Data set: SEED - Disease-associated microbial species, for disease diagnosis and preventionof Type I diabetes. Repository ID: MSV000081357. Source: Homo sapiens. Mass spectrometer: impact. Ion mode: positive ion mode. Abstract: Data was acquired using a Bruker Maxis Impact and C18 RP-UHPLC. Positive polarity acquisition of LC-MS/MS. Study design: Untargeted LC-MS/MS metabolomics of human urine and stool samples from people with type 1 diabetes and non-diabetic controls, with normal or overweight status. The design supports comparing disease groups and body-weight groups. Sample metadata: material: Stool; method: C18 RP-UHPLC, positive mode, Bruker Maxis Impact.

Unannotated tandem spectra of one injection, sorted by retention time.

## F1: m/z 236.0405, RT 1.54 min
moz: 107.0507; height: 38
moz: 134.0592; height: 25
moz: 136.0767; height: 23
moz: 144.0461; height: 15
moz: 146.0623; height: 16
moz: 152.0717; height: 16
moz: 162.0551; height: 100
moz: 165.0221; height: 16
moz: 174.0226; height: 15
moz: 176.0926; height: 25
moz: 192.0324; height: 15
moz: 198.9317; height: 29
moz: 201.0405; height: 20
moz: 203.0195; height: 15
moz: 210.0480; height: 25
moz: 215.0267; height: 17
moz: 216.9399; height: 46
moz: 226.0376; height: 22

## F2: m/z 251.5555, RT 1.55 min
moz: 105.0343; height: 5
moz: 123.0440; height: 10
moz: 139.0404; height: 24
moz: 146.9967; height: 6
moz: 160.9910; height: 6
moz: 162.0576; height: 8
moz: 174.9806; height: 5
moz: 183.0328; height: 6
moz: 197.0129; height: 7
moz: 198.9303; height: 9
moz: 202.0157; height: 5
moz: 215.0255; height: 10
moz: 215.0622; height: 6
moz: 216.9420; height: 13
moz: 227.0244; height: 9
moz: 234.9518; height: 100
moz: 235.9502; height: 5
moz: 245.0338; height: 11

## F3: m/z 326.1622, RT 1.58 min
moz: 107.0483; height: 20
moz: 148.0620; height: 32
moz: 162.0569; height: 25
moz: 215.0603; height: 8
moz: 220.0302; height: 17
moz: 220.1198; height: 100
moz: 221.1236; height: 10
moz: 233.0349; height: 9
moz: 238.0408; height: 10
moz: 239.0587; height: 13
moz: 256.0502; height: 9
moz: 257.0685; height: 12
moz: 261.0304; height: 7
moz: 264.0181; height: 14
moz: 282.0287; height: 31
moz: 283.0317; height: 8
moz: 300.0136; height: 9
moz: 326.1602; height: 15

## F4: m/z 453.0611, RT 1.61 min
moz: 149.0595; height: 34
moz: 162.0551; height: 9
moz: 210.0422; height: 11
moz: 220.0305; height: 9
moz: 223.0952; height: 21
moz: 243.0540; height: 11
moz: 246.0064; height: 17
moz: 252.0261; height: 14
moz: 253.1042; height: 9
moz: 256.0493; height: 16
moz: 257.0693; height: 14
moz: 264.0208; height: 48
moz: 265.0241; height: 9
moz: 273.0240; height: 15
moz: 282.0296; height: 100
moz: 283.0355; height: 19
moz: 300.0416; height: 16
moz: 337.0993; height: 10

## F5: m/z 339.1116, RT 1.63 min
moz: 105.0343; height: 9
moz: 139.0398; height: 8
moz: 162.0546; height: 9
moz: 163.0751; height: 7
moz: 169.0484; height: 5
moz: 238.0408; height: 4
moz: 246.0032; height: 5
moz: 256.0531; height: 8
moz: 264.0152; height: 10
moz: 282.0279; height: 25
moz: 303.0477; height: 6
moz: 337.1053; height: 100
moz: 339.1094; height: 4

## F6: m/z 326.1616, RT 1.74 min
moz: 107.0500; height: 21
moz: 136.0618; height: 6
moz: 148.0619; height: 33
moz: 162.0550; height: 8
moz: 220.0288; height: 6
moz: 220.1196; height: 100
moz: 221.1231; height: 9
moz: 282.0260; height: 8
moz: 326.1631; height: 11

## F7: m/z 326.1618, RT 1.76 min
moz: 107.0499; height: 19
moz: 148.0629; height: 32
moz: 151.0382; height: 4
moz: 220.0296; height: 4
moz: 220.1198; height: 100
moz: 221.1237; height: 11
moz: 282.0296; height: 5
moz: 326.1618; height: 11

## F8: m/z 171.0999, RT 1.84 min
moz: 68.9998; height: 15
moz: 78.9993; height: 5
moz: 81.0372; height: 6
moz: 84.9615; height: 8
moz: 97.0098; height: 5
moz: 108.0217; height: 6
moz: 111.0085; height: 100
moz: 112.0141; height: 6
moz: 122.0201; height: 7
moz: 124.0167; height: 5
moz: 126.0319; height: 26
moz: 134.9416; height: 5
moz: 141.0556; height: 40
moz: 142.9852; height: 6
moz: 152.9522; height: 5

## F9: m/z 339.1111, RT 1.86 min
moz: 105.0340; height: 10
moz: 163.0744; height: 8
moz: 199.0291; height: 4
moz: 215.0267; height: 6
moz: 217.0375; height: 9
moz: 235.0517; height: 6
moz: 258.9663; height: 6
moz: 261.0365; height: 5
moz: 295.9173; height: 5
moz: 305.0358; height: 4
moz: 308.9069; height: 6
moz: 313.9241; height: 5
moz: 337.1051; height: 100
moz: 339.1106; height: 6

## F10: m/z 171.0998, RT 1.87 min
moz: 68.9991; height: 20
moz: 79.0022; height: 4
moz: 79.0557; height: 5
moz: 81.0363; height: 6
moz: 84.9604; height: 8
moz: 96.0217; height: 8
moz: 105.0488; height: 5
moz: 109.0269; height: 5
moz: 111.0085; height: 100
moz: 112.0138; height: 4
moz: 126.0318; height: 22
moz: 130.0082; height: 6
moz: 133.9822; height: 5
moz: 134.9456; height: 4
moz: 141.0559; height: 29
moz: 142.9866; height: 5

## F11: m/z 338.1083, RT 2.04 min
moz: 136.0771; height: 15
moz: 148.0811; height: 11
moz: 149.0604; height: 14
moz: 197.0153; height: 17
moz: 203.0607; height: 13
moz: 215.0227; height: 14
moz: 234.1249; height: 21
moz: 235.1269; height: 11
moz: 258.9022; height: 13
moz: 258.9637; height: 15
moz: 276.9117; height: 32
moz: 294.9160; height: 53
moz: 308.9014; height: 13
moz: 312.9286; height: 33
moz: 317.9339; height: 13
moz: 321.1925; height: 16
moz: 336.2361; height: 12
moz: 338.1089; height: 100

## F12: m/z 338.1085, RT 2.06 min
moz: 84.0826; height: 12
moz: 105.0332; height: 23
moz: 120.0810; height: 26
moz: 185.0505; height: 13
moz: 185.0812; height: 21
moz: 206.1210; height: 16
moz: 211.0565; height: 12
moz: 234.1297; height: 16
moz: 241.0394; height: 14
moz: 259.0420; height: 13
moz: 276.9081; height: 21
moz: 290.8992; height: 17
moz: 294.9164; height: 48
moz: 312.9279; height: 40
moz: 319.2024; height: 15
moz: 322.1796; height: 13
moz: 336.1902; height: 16
moz: 338.1095; height: 100

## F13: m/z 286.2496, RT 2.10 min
moz: 128.1077; height: 86
moz: 129.1086; height: 10
moz: 138.0803; height: 11
moz: 177.1388; height: 17
moz: 185.0815; height: 10
moz: 191.0607; height: 10
moz: 193.1337; height: 10
moz: 199.0289; height: 17
moz: 217.0397; height: 32
moz: 219.1518; height: 19
moz: 221.1673; height: 34
moz: 235.0495; height: 25
moz: 237.1609; height: 14
moz: 249.1598; height: 100
moz: 250.1644; height: 16
moz: 267.1706; height: 45
moz: 268.1706; height: 12
moz: 286.2501; height: 16

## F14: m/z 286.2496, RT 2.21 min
moz: 100.0757; height: 5
moz: 128.1076; height: 100
moz: 129.1108; height: 8
moz: 138.0794; height: 6
moz: 142.1226; height: 15
moz: 177.1390; height: 17
moz: 193.1339; height: 5
moz: 199.1808; height: 6
moz: 217.0766; height: 6
moz: 219.1491; height: 22
moz: 221.1649; height: 13
moz: 237.1602; height: 8
moz: 238.1640; height: 6
moz: 249.1599; height: 69
moz: 250.1649; height: 12
moz: 267.1701; height: 36
moz: 268.1743; height: 7
moz: 286.2480; height: 18

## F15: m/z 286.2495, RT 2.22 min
moz: 100.0767; height: 5
moz: 128.1078; height: 100
moz: 129.1096; height: 4
moz: 138.0786; height: 5
moz: 142.1232; height: 20
moz: 153.0559; height: 9
moz: 177.1401; height: 19
moz: 191.1531; height: 7
moz: 217.0745; height: 10
moz: 219.1493; height: 21
moz: 221.1642; height: 17
moz: 237.1592; height: 12
moz: 244.9355; height: 5
moz: 249.1603; height: 62
moz: 250.1627; height: 13
moz: 267.1711; height: 30
moz: 268.1753; height: 6
moz: 286.2502; height: 16

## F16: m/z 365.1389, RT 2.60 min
moz: 105.0348; height: 5
moz: 217.0783; height: 6
moz: 226.0508; height: 4
moz: 243.0565; height: 4
moz: 248.0247; height: 4
moz: 261.0659; height: 6
moz: 266.0336; height: 9
moz: 279.0901; height: 5
moz: 305.1580; height: 32
moz: 306.1615; height: 4
moz: 331.9858; height: 6
moz: 335.0501; height: 13
moz: 347.1686; height: 9
moz: 353.0582; height: 12
moz: 363.1627; height: 100

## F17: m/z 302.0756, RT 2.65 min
moz: 86.0969; height: 17
moz: 107.0495; height: 16
moz: 123.0820; height: 19
moz: 134.0599; height: 22
moz: 144.1028; height: 100
moz: 145.0618; height: 17
moz: 145.1072; height: 16
moz: 159.0342; height: 18
moz: 159.0924; height: 16
moz: 195.0547; height: 18
moz: 207.1503; height: 17
moz: 217.0773; height: 19
moz: 226.0349; height: 22
moz: 229.0778; height: 18
moz: 245.1056; height: 17
moz: 254.0325; height: 21
moz: 261.0706; height: 17
moz: 283.1091; height: 15

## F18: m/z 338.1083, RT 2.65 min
moz: 84.0833; height: 36
moz: 105.0345; height: 35
moz: 107.0497; height: 55
moz: 123.0829; height: 29
moz: 124.0770; height: 29
moz: 130.0872; height: 41
moz: 137.1062; height: 40
moz: 177.1046; height: 29
moz: 195.0586; height: 32
moz: 217.0739; height: 64
moz: 234.1245; height: 86
moz: 238.1276; height: 31
moz: 243.0519; height: 57
moz: 261.0656; height: 34
moz: 321.1847; height: 32
moz: 336.1834; height: 48
moz: 336.2247; height: 69
moz: 338.1078; height: 100

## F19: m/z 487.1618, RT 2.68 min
moz: 126.0915; height: 4
moz: 181.0500; height: 11
moz: 209.0786; height: 36
moz: 241.1414; height: 9
moz: 243.0526; height: 7
moz: 261.0640; height: 7
moz: 279.0887; height: 5
moz: 301.0727; height: 100
moz: 302.0750; height: 18
moz: 303.0717; height: 5
moz: 325.1317; height: 4
moz: 343.1428; height: 6
moz: 485.2106; height: 8

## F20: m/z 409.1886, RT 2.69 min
moz: 147.1173; height: 3
moz: 203.0530; height: 5
moz: 229.1218; height: 5
moz: 307.1255; height: 2
moz: 313.1326; height: 2
moz: 325.1339; height: 7
moz: 343.1435; height: 10
moz: 361.1561; height: 3
moz: 391.1942; height: 54
moz: 392.1980; height: 12
moz: 393.2021; height: 2
moz: 407.1886; height: 17
moz: 409.1886; height: 100

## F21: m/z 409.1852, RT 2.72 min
moz: 98.9768; height: 2
moz: 120.0801; height: 2
moz: 136.0775; height: 2
moz: 156.0756; height: 2
moz: 158.9982; height: 2
moz: 194.1171; height: 2
moz: 203.0525; height: 7
moz: 229.1214; height: 5
moz: 230.1346; height: 2
moz: 237.1114; height: 1
moz: 323.1215; height: 3
moz: 323.1968; height: 3
moz: 343.1454; height: 2
moz: 391.1946; height: 30
moz: 392.1970; height: 5
moz: 393.1974; height: 2
moz: 407.1908; height: 14
moz: 409.1867; height: 100

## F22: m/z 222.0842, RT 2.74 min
moz: 95.0617; height: 10
moz: 96.0689; height: 29
moz: 98.9762; height: 6
moz: 101.0174; height: 5
moz: 107.0736; height: 5
moz: 109.0764; height: 17
moz: 123.0920; height: 5
moz: 179.1557; height: 31
moz: 204.1381; height: 6
moz: 207.1497; height: 100

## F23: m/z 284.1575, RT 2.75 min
moz: 100.0762; height: 5
moz: 134.0958; height: 6
moz: 177.0468; height: 5
moz: 177.1388; height: 69
moz: 178.1400; height: 6
moz: 191.1535; height: 13
moz: 195.0545; height: 6
moz: 205.1339; height: 11
moz: 217.0766; height: 5
moz: 219.1497; height: 11
moz: 223.1441; height: 15
moz: 224.1466; height: 5
moz: 237.1590; height: 10
moz: 247.1447; height: 60
moz: 248.1484; height: 7
moz: 265.1438; height: 100
moz: 266.1490; height: 18
moz: 284.1555; height: 26

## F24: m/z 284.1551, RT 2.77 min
moz: 84.0820; height: 5
moz: 84.9604; height: 6
moz: 107.0506; height: 10
moz: 114.0653; height: 6
moz: 134.0977; height: 11
moz: 136.0754; height: 6
moz: 137.0598; height: 5
moz: 167.0727; height: 16
moz: 177.0451; height: 4
moz: 177.1382; height: 7
moz: 215.0589; height: 7
moz: 233.0716; height: 6
moz: 247.1404; height: 7
moz: 265.1410; height: 100
moz: 266.1454; height: 20
moz: 267.1685; height: 6
moz: 282.1394; height: 5
moz: 284.1562; height: 32

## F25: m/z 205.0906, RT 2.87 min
moz: 84.9604; height: 8
moz: 91.0563; height: 6
moz: 98.9771; height: 7
moz: 107.0501; height: 14
moz: 107.0886; height: 8
moz: 120.0812; height: 6
moz: 123.0440; height: 6
moz: 146.0704; height: 21
moz: 147.0795; height: 31
moz: 149.0972; height: 8
moz: 160.0872; height: 10
moz: 161.0956; height: 21
moz: 162.1027; height: 100
moz: 163.1053; height: 14
moz: 174.9851; height: 18
moz: 177.0427; height: 6
moz: 187.0301; height: 7
moz: 188.1193; height: 7

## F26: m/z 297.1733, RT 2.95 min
moz: 102.0919; height: 16
moz: 123.1173; height: 13
moz: 142.1231; height: 12
moz: 191.1548; height: 80
moz: 195.0331; height: 12
moz: 207.1487; height: 12
moz: 213.0445; height: 31
moz: 219.1480; height: 24
moz: 231.0547; height: 76
moz: 233.1648; height: 23
moz: 237.1601; height: 63
moz: 249.0643; height: 40
moz: 251.1742; height: 13
moz: 261.1599; height: 54
moz: 279.1705; height: 74
moz: 280.1745; height: 12
moz: 295.1527; height: 16
moz: 297.1775; height: 100

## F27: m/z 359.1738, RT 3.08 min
moz: 105.0345; height: 5
moz: 163.0765; height: 6
moz: 181.0534; height: 7
moz: 199.0641; height: 31
moz: 215.0586; height: 9
moz: 217.0749; height: 90
moz: 218.0772; height: 9
moz: 233.0695; height: 13
moz: 235.0852; height: 100
moz: 236.0903; height: 8

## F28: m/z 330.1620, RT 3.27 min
moz: 105.0342; height: 23
moz: 137.0597; height: 8
moz: 149.0603; height: 100
moz: 151.0742; height: 8
moz: 163.0276; height: 9
moz: 167.0680; height: 6
moz: 181.0446; height: 9
moz: 189.0456; height: 7
moz: 191.0549; height: 5
moz: 202.1072; height: 6
moz: 207.0546; height: 13
moz: 229.0363; height: 5
moz: 233.0720; height: 7
moz: 251.0785; height: 7
moz: 263.0820; height: 7
moz: 286.1352; height: 6
moz: 308.1469; height: 11
moz: 330.1613; height: 48

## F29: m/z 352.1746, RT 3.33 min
moz: 120.0811; height: 8
moz: 146.0600; height: 13
moz: 163.0284; height: 8
moz: 181.0396; height: 6
moz: 189.0444; height: 7
moz: 189.0765; height: 6
moz: 207.0540; height: 14
moz: 233.0705; height: 8
moz: 251.0804; height: 12
moz: 263.0800; height: 8
moz: 277.0992; height: 6
moz: 286.1348; height: 6
moz: 307.1065; height: 6
moz: 308.1491; height: 8
moz: 330.1615; height: 25
moz: 330.6622; height: 6
moz: 332.2325; height: 6
moz: 352.1749; height: 100

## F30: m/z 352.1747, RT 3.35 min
moz: 120.0809; height: 12
moz: 131.0498; height: 9
moz: 146.0600; height: 31
moz: 152.0699; height: 13
moz: 181.0419; height: 8
moz: 194.0808; height: 10
moz: 205.0962; height: 16
moz: 207.0536; height: 16
moz: 233.0717; height: 8
moz: 251.0803; height: 12
moz: 263.0818; height: 8
moz: 277.0967; height: 11
moz: 307.1053; height: 8
moz: 330.1620; height: 26
moz: 332.2276; height: 8
moz: 333.1663; height: 8
moz: 350.2384; height: 8
moz: 352.1764; height: 100
